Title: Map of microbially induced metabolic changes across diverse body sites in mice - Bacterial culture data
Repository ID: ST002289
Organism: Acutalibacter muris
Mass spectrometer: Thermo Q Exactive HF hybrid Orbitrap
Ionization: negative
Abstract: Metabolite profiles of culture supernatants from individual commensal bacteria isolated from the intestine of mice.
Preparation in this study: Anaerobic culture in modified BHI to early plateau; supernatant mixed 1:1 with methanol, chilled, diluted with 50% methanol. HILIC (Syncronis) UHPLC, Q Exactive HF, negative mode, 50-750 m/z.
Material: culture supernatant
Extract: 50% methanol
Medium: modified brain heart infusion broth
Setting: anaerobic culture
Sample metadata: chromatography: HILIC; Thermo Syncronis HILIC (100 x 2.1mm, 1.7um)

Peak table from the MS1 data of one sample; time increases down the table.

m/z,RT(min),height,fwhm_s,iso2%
100.926,0.06,1.3e4,4,-
115.943,0.10,1.6e4,11,-
100.926,0.11,1.5e4,10,-
83.025,0.26,5.1e4,15,-
100.926,0.26,1.2e4,3,-
100.926,0.29,1.4e4,5,-
100.926,0.33,1.4e4,3,-
100.914,0.34,2.0e4,3,-
115.897,0.34,1.8e4,3,-
100.926,0.39,1.6e4,5,-
100.926,0.43,1.7e4,4,-
115.943,0.43,1.3e4,6,-
233.154,0.45,1.4e4,2,-
100.926,0.46,1.6e4,5,-
239.128,0.50,4.4e4,2,-
355.156,0.52,4.2e4,2,-
297.732,0.52,4.0e4,27,50
295.735,0.52,3.3e4,26,-
115.943,0.52,2.3e4,22,-
383.188,0.52,2.0e4,5,-
384.159,0.52,1.1e4,2,-
241.038,0.55,9.1e4,2,-
223.027,0.55,8.2e4,2,-
167.836,0.55,6.7e4,3,-
169.833,0.55,6.2e4,3,-
293.174,0.55,5.1e4,2,-
137.024,0.55,4.6e4,2,-
194.045,0.55,4.1e4,2,-
180.066,0.55,3.9e4,3,-
311.221,0.55,3.7e4,2,-
117.924,0.55,3.7e4,19,-
313.237,0.55,3.6e4,2,-
100.914,0.55,3.5e4,15,-
286.128,0.55,3.3e4,2,-
115.897,0.55,3.0e4,21,-
115.943,0.55,2.6e4,13,-
169.834,0.55,2.4e4,3,-
171.831,0.55,2.0e4,3,-
171.830,0.55,1.9e4,4,-
194.081,0.55,1.2e4,4,-
173.925,0.57,1.1e5,8,-
163.897,0.57,3.7e4,5,-
164.071,0.57,2.8e4,5,-
212.936,0.57,2.7e4,4,-
119.907,0.57,2.2e4,4,-
90.933,0.58,9.9e4,3,-
171.946,0.58,9.7e4,5,-
100.926,0.58,9.3e4,4,28
148.918,0.58,8.2e4,3,-
128.959,0.58,7.5e4,5,-
194.923,0.58,7.3e4,3,-
131.071,0.58,6.6e4,3,-
157.011,0.58,6.5e4,4,-
543.779,0.58,6.0e4,4,-
235.925,0.58,5.9e4,4,-
138.019,0.58,5.4e4,3,-
502.777,0.58,5.0e4,5,-
101.941,0.58,4.8e4,4,-
97.931,0.58,4.1e4,4,-
102.948,0.58,4.0e4,4,-
498.782,0.58,3.8e4,4,-
330.103,0.58,3.8e4,4,-
201.957,0.58,3.7e4,4,-
92.929,0.58,3.5e4,2,-
145.931,0.58,3.4e4,4,-
189.920,0.58,3.4e4,5,-
139.944,0.58,2.7e4,4,-
260.915,0.58,2.7e4,3,-
84.009,0.58,2.5e4,5,-
188.948,0.58,2.5e4,5,-
136.894,0.58,2.5e4,4,-
84.990,0.58,2.2e4,4,-
184.934,0.58,2.2e4,4,-
243.967,0.58,2.1e4,3,-
83.930,0.58,2.0e4,3,-
101.924,0.58,2.0e4,4,-
202.907,0.58,1.9e4,10,-
136.051,0.58,1.7e4,9,-
529.800,0.58,1.7e4,3,-
299.918,0.58,1.7e4,5,-
498.787,0.58,1.6e4,4,-
142.050,0.58,1.5e4,5,-
340.858,0.58,1.4e4,2,-
179.891,0.58,1.4e4,5,-
270.941,0.58,1.4e4,5,-
133.014,0.58,1.4e4,5,-
117.019,0.58,1.3e4,6,-
258.914,0.58,1.3e4,3,-
161.045,0.58,1.2e4,4,-
188.932,0.58,1.1e4,4,-
180.972,0.58,1.1e4,4,-
102.956,0.59,3.1e4,5,-
158.081,0.59,2.9e4,5,-
137.035,0.59,2.6e4,7,-
108.935,0.59,2.3e4,5,-
116.035,0.59,2.2e4,6,-
111.019,0.59,1.8e4,5,-
215.867,0.59,1.6e4,5,-
180.899,0.59,1.5e4,6,-
144.066,0.59,1.4e4,6,-
254.878,0.59,1.2e4,5,-
207.836,0.60,6.9e4,8,-
244.849,0.60,3.8e4,5,-
246.846,0.60,3.7e4,5,-
125.873,0.60,2.0e4,8,-
248.843,0.60,1.3e4,5,-
127.870,0.60,1.1e4,9,-
205.839,0.62,6.8e4,6,-
195.811,0.62,4.2e4,10,-
213.888,0.62,2.8e4,8,-
209.833,0.62,2.1e4,6,-
269.836,0.62,1.7e4,5,-
271.833,0.62,1.7e4,5,-
196.810,0.62,1.3e4,9,-
297.732,0.63,7.0e4,5,47
295.735,0.63,6.0e4,5,-
291.784,0.63,2.4e4,5,99
141.001,0.63,2.4e4,7,-
156.012,0.63,2.3e4,5,-
230.868,0.64,2.9e4,8,-
131.944,0.64,2.1e4,7,-
298.855,0.65,1.3e4,5,-
249.842,0.65,1.1e4,4,-
166.050,0.67,6.9e4,4,-
141.019,0.67,5.6e4,2,-
228.123,0.67,5.0e4,4,-
431.182,0.67,4.2e4,3,-
159.011,0.67,2.5e4,3,-
138.019,0.67,2.5e4,4,-
123.008,0.67,1.9e4,3,-
200.092,0.68,9.9e4,3,-
146.923,0.68,8.2e4,3,-
192.928,0.68,8.1e4,3,-
195.113,0.68,7.5e4,4,-
152.035,0.68,7.0e4,2,-
100.926,0.68,5.4e4,3,-
131.071,0.68,3.9e4,3,-
139.944,0.68,3.8e4,3,-
90.933,0.68,3.2e4,2,-
148.918,0.68,3.2e4,3,-
87.008,0.68,2.8e4,4,-
194.923,0.68,2.6e4,3,-
184.934,0.68,2.3e4,3,-
156.102,0.68,2.1e4,4,-
83.930,0.68,1.6e4,4,-
318.206,0.68,1.3e4,3,-
201.801,0.69,9.0e4,9,-
135.894,0.69,8.0e4,5,26
73.970,0.69,7.0e4,3,-
132.867,0.69,6.5e4,4,-
110.035,0.69,5.1e4,4,-
84.009,0.69,4.5e4,4,-
157.011,0.69,4.4e4,4,-
193.815,0.69,4.2e4,9,-
145.050,0.69,3.7e4,4,-
132.900,0.69,3.6e4,4,-
102.956,0.69,3.6e4,3,-
200.128,0.69,3.5e4,3,-
84.990,0.69,2.3e4,3,-
180.066,0.69,2.1e4,3,-
191.019,0.69,2.0e4,4,-
150.889,0.69,1.8e4,4,-
215.885,0.69,1.7e4,9,-
214.086,0.69,1.7e4,3,-
92.928,0.69,1.6e4,3,-
169.863,0.69,1.6e4,4,-
173.895,0.69,1.5e4,4,-
88.988,0.69,1.4e4,3,-
152.071,0.69,1.2e4,3,-
138.055,0.69,1.2e4,3,-
178.050,0.69,1.2e4,4,-
113.988,0.69,1.2e4,3,-
94.925,0.69,1.1e4,3,-
187.097,0.70,8.4e4,3,-
182.988,0.70,7.7e4,3,-
297.732,0.70,6.5e4,3,-
329.232,0.70,5.4e4,3,-
295.735,0.70,4.7e4,3,-
100.914,0.70,4.6e4,6,-
229.097,0.70,4.1e4,3,-
228.065,0.70,3.1e4,2,-
100.952,0.70,3.1e4,5,-
128.928,0.70,2.9e4,4,-
160.841,0.70,2.8e4,4,-
543.779,0.70,2.7e4,3,-
146.927,0.70,2.7e4,6,-
141.020,0.70,2.1e4,5,-
162.838,0.70,2.0e4,9,-
228.993,0.70,1.9e4,3,-
212.910,0.70,1.9e4,4,-
144.890,0.70,1.8e4,5,-
257.818,0.70,1.7e4,3,-
126.928,0.70,1.7e4,4,-
255.821,0.70,1.6e4,3,-
202.881,0.70,1.4e4,4,-
176.071,0.70,1.2e4,2,-
235.819,0.71,1.0e5,4,-
153.868,0.71,7.1e4,10,-
273.901,0.71,6.9e4,3,-
253.793,0.71,5.9e4,4,-
